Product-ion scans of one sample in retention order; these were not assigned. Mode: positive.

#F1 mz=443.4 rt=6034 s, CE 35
191.1; 8% | 208.9; 8% | 319.5; 10% | 325.4; 7% | 337.9; 6% | 385.6; 10% | 389.1; 6% | 393.2; 7% | 396.6; 33% | 397.3; 45% | 407.5; 7% | 411.9; 11% | 424.5; 31% | 425.4; 100%

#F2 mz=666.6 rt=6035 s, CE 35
311.5; 18% | 383.3; 17% | 439.5; 25% | 440.5; 47% | 465.6; 18% | 466.6; 20% | 494.5; 20% | 550.2; 44% | 553.3; 34% | 607.5; 18% | 617.4; 25% | 630.5; 23% | 648.5; 100% | 649.6; 16%

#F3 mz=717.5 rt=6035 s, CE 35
434.5; 7% | 437.6; 7% | 460.9; 21% | 461.6; 39% | 499.5; 19% | 517.4; 52% | 564.9; 8% | 573.7; 15% | 600.5; 12% | 629.5; 95% | 670.8; 8% | 698.8; 34% | 699.5; 100% | 700.3; 68%

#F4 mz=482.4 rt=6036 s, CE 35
283.3; 3% | 376.5; 3% | 436.0; 4% | 451.2; 2% | 464.2; 8% | 465.4; 100%

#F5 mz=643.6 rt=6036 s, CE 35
363.3; 17% | 385.3; 16% | 386.4; 16% | 443.4; 16% | 463.4; 31% | 498.8; 31% | 499.6; 32% | 516.6; 16% | 555.2; 27% | 563.6; 16% | 594.3; 48% | 612.4; 44% | 625.4; 100% | 626.3; 39%

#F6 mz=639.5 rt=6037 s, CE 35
383.4; 36% | 384.4; 27% | 389.4; 4% | 400.9; 8% | 402.0; 7% | 458.3; 4% | 495.5; 62% | 496.5; 100% | 513.0; 20% | 514.2; 29% | 569.3; 6% | 570.6; 4% | 621.5; 5% | 622.5; 9%

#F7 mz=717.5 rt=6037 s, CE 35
418.4; 7% | 460.5; 6% | 461.4; 24% | 463.3; 5% | 499.4; 7% | 517.4; 38% | 573.7; 10% | 595.3; 6% | 600.5; 7% | 611.6; 9% | 628.9; 11% | 629.6; 36% | 699.3; 100% | 700.3; 39%

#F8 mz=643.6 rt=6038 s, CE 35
385.7; 22% | 446.0; 22% | 463.5; 21% | 491.2; 14% | 494.5; 14% | 498.5; 14% | 499.6; 15% | 515.7; 19% | 554.5; 16% | 583.4; 19% | 607.4; 21% | 612.0; 21% | 625.5; 100% | 626.3; 40%

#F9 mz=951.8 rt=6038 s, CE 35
279.3; 3% | 431.2; 7% | 689.7; 10% | 695.8; 100% | 737.9; 4% | 748.0; 5% | 805.4; 6% | 807.8; 44% | 848.3; 5% | 863.7; 7% | 923.4; 3% | 933.0; 4% | 933.8; 4% | 935.8; 29%

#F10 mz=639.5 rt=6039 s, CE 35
383.4; 31% | 384.4; 14% | 389.3; 3% | 401.0; 8% | 402.2; 3% | 457.3; 4% | 495.5; 100% | 496.5; 56% | 512.2; 3% | 513.2; 38% | 514.2; 18% | 569.4; 2% | 621.5; 4% | 622.5; 3%

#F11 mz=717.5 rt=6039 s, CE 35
459.4; 3% | 460.9; 10% | 461.5; 46% | 517.4; 26% | 567.4; 7% | 573.3; 17% | 596.3; 5% | 600.8; 4% | 601.7; 4% | 611.5; 5% | 629.4; 41% | 656.5; 4% | 699.3; 100% | 700.3; 36%

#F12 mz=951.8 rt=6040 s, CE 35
429.3; 2% | 695.7; 100% | 701.5; 4% | 807.9; 26% | 881.0; 2% | 933.6; 4% | 934.3; 6% | 935.6; 5% | 936.3; 3%

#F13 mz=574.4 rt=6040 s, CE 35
262.2; 9% | 327.2; 9% | 385.3; 4% | 425.3; 100% | 438.8; 3% | 451.4; 3% | 487.5; 3% | 489.2; 3% | 514.5; 3% | 524.4; 3% | 525.4; 4% | 539.3; 6% | 556.4; 15% | 557.3; 14%

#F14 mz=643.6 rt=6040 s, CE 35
455.6; 23% | 463.3; 32% | 471.5; 19% | 497.3; 17% | 498.7; 80% | 499.6; 95% | 507.6; 22% | 555.4; 22% | 569.5; 22% | 601.0; 16% | 607.4; 20% | 625.0; 20% | 625.6; 100% | 626.4; 47%

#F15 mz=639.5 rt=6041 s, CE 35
383.4; 28% | 384.4; 14% | 389.4; 2% | 401.0; 5% | 402.2; 3% | 495.5; 100% | 496.6; 63% | 512.4; 3% | 513.1; 37% | 514.1; 24% | 621.6; 2% | 622.5; 3%

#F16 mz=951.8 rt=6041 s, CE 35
345.1; 2% | 695.8; 100% | 784.5; 2% | 799.6; 2% | 807.8; 16% | 933.3; 3% | 934.0; 3% | 935.9; 11%

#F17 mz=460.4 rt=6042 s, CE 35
266.4; 5% | 271.3; 15% | 299.2; 10% | 327.0; 7% | 343.0; 5% | 355.3; 100% | 408.5; 5% | 411.6; 18% | 414.7; 5% | 417.3; 20% | 425.4; 16% | 428.9; 7% | 431.9; 9% | 442.9; 46%

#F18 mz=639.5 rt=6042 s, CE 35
383.5; 12% | 384.4; 23% | 385.4; 13% | 390.4; 3% | 401.0; 5% | 402.1; 6% | 495.5; 22% | 496.6; 100% | 497.5; 70% | 513.3; 12% | 514.3; 34% | 515.3; 27% | 622.5; 4% | 623.4; 7%

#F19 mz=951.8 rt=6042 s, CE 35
329.2; 3% | 637.5; 3% | 695.7; 66% | 696.8; 100% | 787.5; 2% | 807.9; 12% | 808.9; 14% | 831.4; 21% | 835.6; 3% | 893.8; 4% | 934.7; 11% | 935.5; 22% | 936.4; 8% | 937.2; 4%

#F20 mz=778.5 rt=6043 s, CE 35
368.3; 11% | 426.5; 19% | 436.4; 17% | 521.4; 36% | 522.6; 15% | 598.6; 11% | 632.7; 17% | 633.5; 13% | 634.6; 31% | 656.1; 10% | 657.3; 13% | 732.7; 9% | 760.5; 100% | 761.2; 40%

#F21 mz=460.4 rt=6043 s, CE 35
240.3; 3% | 271.4; 17% | 299.1; 11% | 311.3; 4% | 327.7; 4% | 334.6; 3% | 355.3; 100% | 359.2; 3% | 371.3; 5% | 411.3; 8% | 417.4; 22% | 425.4; 87% | 442.3; 31% | 443.2; 37%

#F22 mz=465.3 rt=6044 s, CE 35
195.0; 12% | 265.2; 8% | 283.2; 14% | 293.2; 100% | 294.2; 5% | 314.9; 6% | 321.3; 16% | 349.4; 93% | 377.3; 41% | 418.1; 5% | 419.3; 5% | 431.2; 4% | 446.6; 14% | 447.4; 16%

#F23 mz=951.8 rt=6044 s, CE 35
429.4; 4% | 432.1; 3% | 449.1; 3% | 452.3; 3% | 477.3; 5% | 515.6; 3% | 695.7; 60% | 696.9; 100% | 807.9; 7% | 808.9; 21% | 831.3; 11% | 893.8; 8% | 935.2; 26% | 936.6; 7%

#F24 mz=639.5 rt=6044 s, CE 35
383.4; 7% | 384.4; 18% | 385.4; 20% | 402.2; 6% | 403.1; 5% | 495.4; 11% | 496.5; 45% | 497.5; 100% | 513.1; 6% | 514.2; 25% | 515.2; 31% | 537.1; 3% | 623.3; 6% | 624.4; 3%

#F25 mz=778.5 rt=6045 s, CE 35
436.4; 24% | 454.2; 10% | 478.5; 16% | 521.5; 23% | 522.4; 30% | 633.7; 32% | 634.6; 41% | 652.1; 9% | 657.4; 10% | 689.2; 14% | 690.7; 16% | 759.6; 28% | 760.5; 100% | 761.4; 32%

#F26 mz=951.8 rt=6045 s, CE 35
329.3; 3% | 477.4; 2% | 695.7; 100% | 696.7; 78% | 807.8; 15% | 808.8; 8% | 831.3; 8% | 934.7; 5% | 935.4; 16% | 936.7; 8%

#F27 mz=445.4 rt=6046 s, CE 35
269.3; 16% | 281.3; 17% | 301.2; 24% | 312.2; 16% | 323.3; 19% | 343.1; 15% | 378.0; 14% | 389.3; 15% | 396.0; 16% | 398.3; 24% | 399.4; 41% | 411.5; 20% | 426.6; 77% | 427.3; 100%

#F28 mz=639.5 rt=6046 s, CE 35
383.4; 12% | 384.4; 23% | 385.5; 15% | 401.1; 4% | 402.1; 5% | 403.1; 4% | 495.5; 18% | 496.6; 87% | 497.6; 100% | 513.3; 9% | 514.2; 31% | 515.2; 40% | 622.5; 6% | 623.6; 5%

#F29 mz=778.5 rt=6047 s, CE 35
436.4; 38% | 521.5; 33% | 522.4; 33% | 616.4; 15% | 633.8; 48% | 634.5; 75% | 651.2; 11% | 652.1; 12% | 657.4; 16% | 662.5; 13% | 690.7; 11% | 760.0; 63% | 760.7; 100% | 761.6; 26%

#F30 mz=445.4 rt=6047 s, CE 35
180.3; 6% | 261.2; 6% | 271.2; 11% | 283.1; 7% | 297.2; 7% | 305.4; 10% | 347.6; 8% | 395.0; 12% | 399.3; 43% | 409.3; 16% | 411.2; 9% | 414.0; 6% | 426.5; 18% | 427.3; 100%

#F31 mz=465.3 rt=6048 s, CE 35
182.8; 6% | 265.2; 17% | 271.0; 5% | 283.2; 12% | 293.3; 100% | 315.1; 7% | 321.4; 10% | 335.4; 4% | 349.3; 65% | 377.4; 7% | 405.7; 3% | 407.3; 6% | 447.5; 31% | 449.6; 3%

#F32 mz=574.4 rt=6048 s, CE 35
262.2; 7% | 327.1; 4% | 374.2; 2% | 383.3; 2% | 403.0; 5% | 425.4; 100% | 451.1; 3% | 524.2; 2% | 538.9; 5% | 539.6; 3% | 543.0; 3% | 555.8; 5% | 556.5; 7% | 557.4; 14%

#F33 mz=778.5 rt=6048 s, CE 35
405.6; 26% | 436.6; 16% | 466.1; 17% | 522.3; 12% | 523.6; 26% | 550.8; 24% | 551.5; 26% | 634.5; 12% | 635.5; 37% | 672.7; 18% | 715.6; 11% | 760.6; 35% | 761.5; 100% | 778.6; 14%

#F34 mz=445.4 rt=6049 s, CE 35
229.1; 18% | 257.4; 18% | 262.9; 24% | 297.3; 31% | 328.4; 28% | 359.5; 16% | 367.5; 17% | 385.1; 24% | 388.8; 23% | 399.4; 63% | 409.3; 48% | 411.2; 45% | 426.6; 97% | 427.4; 100%

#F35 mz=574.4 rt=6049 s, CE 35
262.1; 9% | 327.3; 12% | 425.4; 100% | 442.9; 3% | 447.4; 2% | 451.5; 6% | 524.7; 3% | 525.5; 2% | 539.3; 3% | 545.3; 2% | 555.8; 5% | 556.7; 10% | 557.4; 20%

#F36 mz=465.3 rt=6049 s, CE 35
218.0; 5% | 265.2; 7% | 283.1; 13% | 293.2; 69% | 305.0; 8% | 311.0; 4% | 321.3; 7% | 349.4; 100% | 350.5; 10% | 351.3; 5% | 377.3; 9% | 419.5; 14% | 446.3; 5% | 447.4; 23%

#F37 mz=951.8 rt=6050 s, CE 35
695.7; 36% | 696.7; 93% | 697.7; 100% | 709.3; 2% | 808.0; 7% | 808.8; 11% | 809.9; 14% | 935.5; 7% | 936.6; 20% | 937.3; 2% | 938.0; 7%

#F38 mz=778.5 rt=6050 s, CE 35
522.1; 49% | 523.5; 41% | 560.7; 26% | 591.6; 37% | 607.4; 24% | 634.4; 100% | 635.6; 53% | 691.5; 25% | 719.6; 26% | 729.9; 25% | 760.4; 49% | 761.2; 91% | 761.9; 57% | 778.8; 28%

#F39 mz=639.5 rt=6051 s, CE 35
383.4; 23% | 401.1; 6% | 495.6; 100% | 512.5; 4% | 513.2; 29%

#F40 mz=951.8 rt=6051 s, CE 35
329.3; 3% | 435.3; 3% | 681.6; 3% | 695.8; 31% | 696.7; 83% | 697.7; 100% | 743.9; 4% | 791.8; 4% | 808.7; 9% | 809.8; 20% | 865.7; 3% | 935.6; 7% | 936.4; 16% | 937.7; 5%

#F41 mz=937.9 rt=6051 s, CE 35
356.3; 8% | 417.1; 100% | 431.1; 53% | 435.0; 13% | 499.4; 8% | 639.5; 8% | 685.5; 8% | 793.9; 9% | 817.7; 10% | 833.4; 15% | 906.2; 11% | 919.8; 23% | 920.6; 18% | 929.0; 9%

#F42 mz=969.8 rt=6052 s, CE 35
445.6; 19% | 659.5; 37% | 679.5; 44% | 685.7; 19% | 687.6; 27% | 714.8; 30% | 738.4; 21% | 741.3; 30% | 761.7; 20% | 763.8; 23% | 866.9; 20% | 941.6; 21% | 951.6; 100% | 969.9; 26%

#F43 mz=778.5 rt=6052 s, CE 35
436.5; 74% | 437.3; 26% | 477.3; 41% | 570.4; 33% | 584.6; 25% | 635.2; 85% | 658.3; 28% | 659.5; 26% | 690.6; 43% | 742.6; 33% | 743.4; 31% | 760.2; 90% | 761.2; 100% | 762.0; 33%

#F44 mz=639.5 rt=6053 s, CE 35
383.4; 31% | 401.2; 8% | 495.5; 100% | 512.6; 8% | 513.3; 27% | 535.4; 2% | 621.7; 3%

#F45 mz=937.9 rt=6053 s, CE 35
359.0; 8% | 417.1; 100% | 445.5; 19% | 449.6; 12% | 457.2; 35% | 550.2; 13% | 640.6; 12% | 685.5; 13% | 782.6; 10% | 805.8; 11% | 822.7; 18% | 905.5; 10% | 919.9; 25% | 921.5; 14%

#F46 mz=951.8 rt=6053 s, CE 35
433.4; 4% | 594.6; 3% | 595.6; 3% | 622.9; 4% | 695.9; 30% | 696.8; 97% | 697.8; 100% | 709.4; 4% | 808.8; 16% | 809.7; 20% | 935.2; 11% | 936.2; 22% | 937.0; 14% | 937.9; 22%

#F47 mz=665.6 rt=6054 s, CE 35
213.2; 3% | 411.4; 21% | 429.1; 7% | 439.4; 74% | 456.5; 4% | 457.2; 20% | 465.5; 100% | 482.5; 3% | 483.2; 6% | 485.5; 3% | 493.5; 39% | 510.9; 7% | 511.6; 4% | 647.3; 5%

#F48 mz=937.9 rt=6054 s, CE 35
417.2; 100% | 418.1; 42% | 431.3; 49% | 432.2; 16% | 433.2; 7% | 435.2; 8% | 436.2; 9% | 458.1; 11% | 531.3; 9% | 640.1; 7% | 669.1; 9% | 682.5; 11% | 685.4; 17% | 686.7; 23%

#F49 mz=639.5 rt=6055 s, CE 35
383.4; 39% | 401.2; 7% | 495.5; 100% | 512.4; 5% | 513.2; 36% | 535.3; 2% | 621.6; 5%

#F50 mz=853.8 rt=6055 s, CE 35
446.5; 25% | 522.6; 31% | 542.3; 24% | 551.6; 25% | 625.2; 33% | 653.7; 28% | 705.5; 26% | 715.5; 27% | 718.3; 31% | 766.4; 27% | 809.4; 35% | 815.7; 37% | 835.8; 100% | 838.1; 50%

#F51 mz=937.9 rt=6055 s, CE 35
359.1; 9% | 361.5; 9% | 402.2; 7% | 417.2; 100% | 431.2; 20% | 460.1; 13% | 556.6; 7% | 674.0; 13% | 685.6; 7% | 696.8; 7% | 833.4; 15% | 863.6; 10% | 891.2; 19% | 920.3; 20%

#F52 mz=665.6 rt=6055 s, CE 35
213.2; 2% | 411.5; 23% | 429.2; 8% | 439.5; 74% | 457.1; 23% | 465.5; 100% | 483.2; 5% | 485.4; 3% | 493.5; 44% | 510.6; 4% | 511.3; 10% | 533.3; 3% | 567.5; 3% | 647.3; 5%

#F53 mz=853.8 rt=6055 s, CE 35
378.0; 17% | 440.5; 25% | 617.4; 18% | 655.4; 12% | 662.7; 17% | 705.4; 24% | 749.2; 23% | 784.7; 13% | 792.6; 25% | 810.9; 25% | 818.8; 11% | 827.8; 12% | 836.6; 100% | 837.4; 26%

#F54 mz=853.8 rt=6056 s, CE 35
351.4; 11% | 378.5; 12% | 418.7; 11% | 538.5; 10% | 624.7; 11% | 625.8; 25% | 630.6; 12% | 663.4; 19% | 720.6; 14% | 760.2; 27% | 764.5; 18% | 809.6; 13% | 835.8; 100% | 853.8; 28%

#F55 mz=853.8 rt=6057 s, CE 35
349.4; 10% | 441.4; 13% | 590.0; 12% | 598.5; 11% | 636.8; 12% | 690.1; 10% | 733.4; 12% | 750.9; 11% | 767.5; 11% | 798.5; 11% | 810.7; 25% | 812.0; 13% | 836.6; 100% | 837.6; 31%

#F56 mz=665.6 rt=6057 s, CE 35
411.5; 20% | 429.1; 5% | 439.5; 71% | 457.2; 21% | 465.6; 100% | 483.0; 5% | 485.5; 4% | 493.5; 53% | 511.0; 13% | 567.5; 2% | 647.5; 4%

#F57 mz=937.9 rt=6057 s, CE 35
417.1; 100% | 431.0; 40% | 432.2; 19% | 433.1; 10% | 450.4; 14% | 459.2; 76% | 473.3; 71% | 475.6; 46% | 647.3; 33% | 685.4; 41% | 692.5; 9% | 697.5; 33% | 794.4; 11% | 902.6; 20%

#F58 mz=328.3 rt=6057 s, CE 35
139.0; 6% | 155.0; 7% | 184.0; 12% | 239.2; 9% | 250.4; 9% | 254.2; 21% | 281.4; 7% | 282.3; 20% | 291.3; 12% | 292.3; 8% | 300.0; 7% | 309.6; 46% | 310.2; 100% | 328.4; 8%

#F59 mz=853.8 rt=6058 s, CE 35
419.5; 99% | 510.3; 20% | 523.7; 50% | 581.4; 37% | 601.7; 100% | 602.7; 21% | 609.4; 22% | 638.5; 20% | 677.8; 34% | 726.4; 30% | 809.4; 60% | 821.1; 28% | 835.5; 59% | 836.3; 34%

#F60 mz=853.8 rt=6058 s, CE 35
376.4; 8% | 411.2; 8% | 481.0; 8% | 598.7; 7% | 644.5; 18% | 654.3; 7% | 687.7; 11% | 705.5; 12% | 728.8; 13% | 742.7; 8% | 810.6; 12% | 822.8; 8% | 836.2; 26% | 836.9; 100%

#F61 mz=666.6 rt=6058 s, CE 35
411.4; 26% | 412.5; 15% | 429.0; 6% | 429.9; 6% | 439.4; 73% | 440.5; 71% | 457.2; 19% | 458.2; 10% | 465.5; 71% | 466.5; 100% | 493.5; 41% | 494.5; 42% | 511.1; 12% | 512.1; 14%

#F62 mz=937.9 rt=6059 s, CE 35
417.2; 100% | 418.3; 29% | 431.2; 68% | 432.3; 7% | 435.3; 12% | 449.2; 9% | 497.3; 4% | 669.6; 9% | 685.5; 13% | 686.8; 11% | 710.5; 5% | 893.6; 6% | 920.4; 8% | 921.1; 8%

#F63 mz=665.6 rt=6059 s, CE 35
411.5; 33% | 412.4; 17% | 429.2; 7% | 439.5; 80% | 440.5; 48% | 457.1; 18% | 458.1; 12% | 465.5; 100% | 466.5; 63% | 483.1; 6% | 493.5; 46% | 494.6; 41% | 511.2; 16% | 512.2; 11%

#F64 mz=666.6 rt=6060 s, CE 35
411.4; 31% | 412.5; 26% | 439.4; 57% | 440.5; 80% | 457.2; 34% | 458.2; 20% | 465.5; 75% | 466.5; 100% | 484.2; 7% | 493.4; 51% | 494.6; 59% | 510.9; 11% | 512.1; 22% | 522.5; 10%

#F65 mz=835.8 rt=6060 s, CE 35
371.3; 9% | 373.1; 100% | 389.2; 12% | 390.9; 10% | 588.8; 8% | 598.7; 7% | 625.7; 30% | 642.7; 16% | 765.6; 8% | 785.6; 18% | 793.8; 7% | 816.7; 8% | 817.7; 19% | 818.5; 12%

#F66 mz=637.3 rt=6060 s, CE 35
525.3; 11% | 581.3; 100%

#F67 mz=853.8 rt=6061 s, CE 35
372.6; 33% | 431.4; 53% | 455.5; 41% | 506.7; 42% | 596.0; 41% | 597.4; 34% | 611.5; 70% | 627.6; 42% | 631.5; 73% | 749.3; 81% | 795.4; 100% | 799.9; 56% | 837.6; 93% | 838.6; 38%

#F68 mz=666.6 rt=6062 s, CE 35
411.4; 39% | 412.4; 33% | 439.5; 61% | 440.5; 89% | 457.3; 23% | 458.3; 16% | 465.5; 60% | 466.5; 100% | 493.6; 45% | 494.6; 58% | 511.3; 11% | 512.2; 18% | 521.6; 16% | 648.5; 17%

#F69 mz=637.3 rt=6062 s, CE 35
525.3; 11% | 581.3; 100%

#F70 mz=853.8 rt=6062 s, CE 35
421.0; 14% | 477.5; 13% | 486.7; 12% | 619.6; 17% | 706.9; 19% | 750.3; 22% | 751.3; 14% | 771.5; 12% | 775.7; 20% | 807.7; 35% | 809.7; 12% | 812.0; 18% | 837.5; 100% | 839.6; 16%

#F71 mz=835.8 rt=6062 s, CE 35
373.3; 100% | 374.5; 23% | 391.3; 20% | 431.6; 34% | 583.4; 20% | 607.6; 22% | 609.7; 22% | 625.6; 65% | 669.6; 43% | 703.7; 25% | 781.7; 26% | 790.6; 27% | 817.5; 38% | 818.6; 38%

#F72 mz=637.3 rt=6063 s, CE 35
525.3; 13% | 581.3; 100%

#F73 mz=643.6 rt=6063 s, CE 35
216.3; 11% | 309.1; 14% | 373.1; 24% | 411.2; 21% | 415.5; 16% | 511.3; 11% | 556.8; 10% | 589.8; 10% | 607.2; 11% | 608.2; 15% | 612.4; 17% | 624.6; 22% | 625.8; 100% | 627.3; 21%

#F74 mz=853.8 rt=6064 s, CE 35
337.0; 47% | 422.8; 43% | 564.3; 71% | 587.5; 44% | 611.4; 100% | 665.7; 51% | 692.6; 44% | 720.5; 43% | 766.6; 61% | 768.0; 71% | 811.8; 72% | 819.9; 41% | 821.5; 90% | 837.5; 80%

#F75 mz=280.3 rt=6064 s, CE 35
165.2; 2% | 179.2; 3% | 184.2; 3% | 245.2; 40% | 263.1; 100%

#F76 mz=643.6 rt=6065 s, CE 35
372.5; 24% | 373.2; 18% | 497.3; 13% | 514.6; 15% | 543.6; 16% | 565.4; 14% | 585.5; 21% | 589.8; 17% | 607.4; 17% | 608.8; 17% | 612.1; 20% | 616.0; 15% | 625.4; 100% | 626.5; 25%

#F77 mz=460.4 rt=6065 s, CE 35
261.1; 6% | 274.8; 11% | 330.8; 7% | 335.3; 8% | 345.2; 16% | 361.0; 13% | 385.3; 8% | 390.4; 6% | 409.4; 6% | 416.6; 16% | 417.7; 6% | 427.5; 49% | 444.4; 100% | 445.3; 34%

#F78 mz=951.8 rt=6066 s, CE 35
431.1; 7% | 471.5; 7% | 539.3; 7% | 689.6; 6% | 695.8; 55% | 697.6; 11% | 701.4; 9% | 707.3; 11% | 762.7; 28% | 763.5; 30% | 764.3; 7% | 807.8; 38% | 933.5; 17% | 935.8; 100%

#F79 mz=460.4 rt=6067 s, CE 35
209.1; 9% | 266.2; 14% | 339.3; 7% | 388.5; 8% | 396.6; 11% | 404.7; 10% | 413.6; 8% | 416.7; 7% | 423.6; 12% | 424.4; 22% | 429.5; 7% | 441.6; 35% | 442.4; 100% | 443.5; 34%

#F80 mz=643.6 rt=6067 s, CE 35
331.9; 9% | 391.3; 13% | 427.6; 16% | 499.2; 12% | 508.1; 14% | 565.3; 16% | 583.4; 9% | 597.8; 13% | 607.5; 16% | 608.3; 28% | 612.2; 14% | 624.6; 34% | 625.6; 100% | 626.4; 55%

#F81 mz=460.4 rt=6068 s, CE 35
168.7; 2% | 271.2; 2% | 293.3; 5% | 315.6; 3% | 327.4; 4% | 355.6; 3% | 388.6; 2% | 405.0; 2% | 417.6; 4% | 424.7; 9% | 425.5; 100% | 441.1; 4% | 442.2; 24% | 443.1; 68%

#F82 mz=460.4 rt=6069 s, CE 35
158.1; 11% | 266.4; 20% | 310.3; 11% | 318.5; 16% | 334.8; 12% | 346.4; 14% | 374.5; 26% | 416.6; 26% | 418.2; 11% | 420.6; 12% | 426.7; 17% | 431.3; 19% | 444.4; 100% | 445.4; 61%

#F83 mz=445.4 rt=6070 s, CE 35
207.0; 8% | 225.7; 7% | 254.3; 7% | 356.9; 13% | 357.6; 7% | 367.1; 14% | 371.1; 14% | 389.2; 21% | 408.5; 7% | 413.3; 12% | 425.7; 12% | 426.4; 100% | 427.4; 77% | 428.3; 12%

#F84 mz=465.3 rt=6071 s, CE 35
177.1; 8% | 237.3; 16% | 265.3; 10% | 276.1; 4% | 283.1; 9% | 293.2; 66% | 321.4; 100% | 322.2; 9% | 349.3; 46% | 377.4; 63% | 378.5; 4% | 403.2; 7% | 447.4; 30% | 456.0; 4%

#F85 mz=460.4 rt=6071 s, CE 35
234.2; 23% | 256.2; 13% | 308.7; 17% | 328.3; 11% | 330.4; 13% | 331.5; 13% | 347.4; 14% | 364.4; 12% | 402.6; 10% | 413.3; 30% | 416.4; 23% | 423.9; 13% | 427.4; 35% | 444.9; 100%

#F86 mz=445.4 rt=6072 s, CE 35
195.2; 16% | 235.1; 14% | 243.1; 8% | 247.1; 13% | 293.2; 9% | 311.8; 12% | 335.3; 12% | 400.4; 22% | 402.4; 7% | 404.4; 13% | 409.3; 89% | 413.3; 8% | 426.6; 94% | 427.4; 100%

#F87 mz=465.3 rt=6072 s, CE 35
237.2; 5% | 265.2; 7% | 283.2; 3% | 293.3; 77% | 321.2; 100% | 349.4; 51% | 363.4; 2% | 376.7; 10% | 377.5; 90% | 405.5; 2% | 419.7; 5% | 446.4; 6% | 447.4; 16%

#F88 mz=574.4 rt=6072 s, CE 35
262.2; 5% | 327.1; 8% | 355.3; 2% | 425.5; 100% | 443.2; 3% | 556.6; 5% | 557.5; 2%

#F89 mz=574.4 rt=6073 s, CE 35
339.4; 13% | 409.4; 87% | 425.6; 29% | 426.5; 58% | 427.4; 100% | 444.4; 11% | 445.1; 32% | 463.0; 5% | 487.6; 5% | 495.5; 5% | 499.0; 5% | 541.0; 9% | 557.5; 5% | 558.5; 5%

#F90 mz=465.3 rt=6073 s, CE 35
211.2; 8% | 220.2; 4% | 295.3; 17% | 322.3; 10% | 323.3; 67% | 351.3; 6% | 365.6; 6% | 378.3; 8% | 379.4; 100% | 421.5; 4% | 431.3; 6% | 437.6; 6% | 449.3; 49% | 450.2; 5%

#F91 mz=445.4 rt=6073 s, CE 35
269.1; 15% | 291.4; 14% | 297.1; 17% | 335.1; 10% | 355.1; 10% | 361.2; 10% | 371.3; 12% | 373.0; 11% | 404.4; 13% | 409.4; 24% | 411.5; 35% | 426.4; 58% | 427.4; 100% | 429.3; 15%

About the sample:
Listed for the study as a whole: food metagenome, blank sample
Instrument: LTQ-FT (Thermo Fisher Scientific)
This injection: organism: food metagenome; food: Cheese (Parmesan)
Project: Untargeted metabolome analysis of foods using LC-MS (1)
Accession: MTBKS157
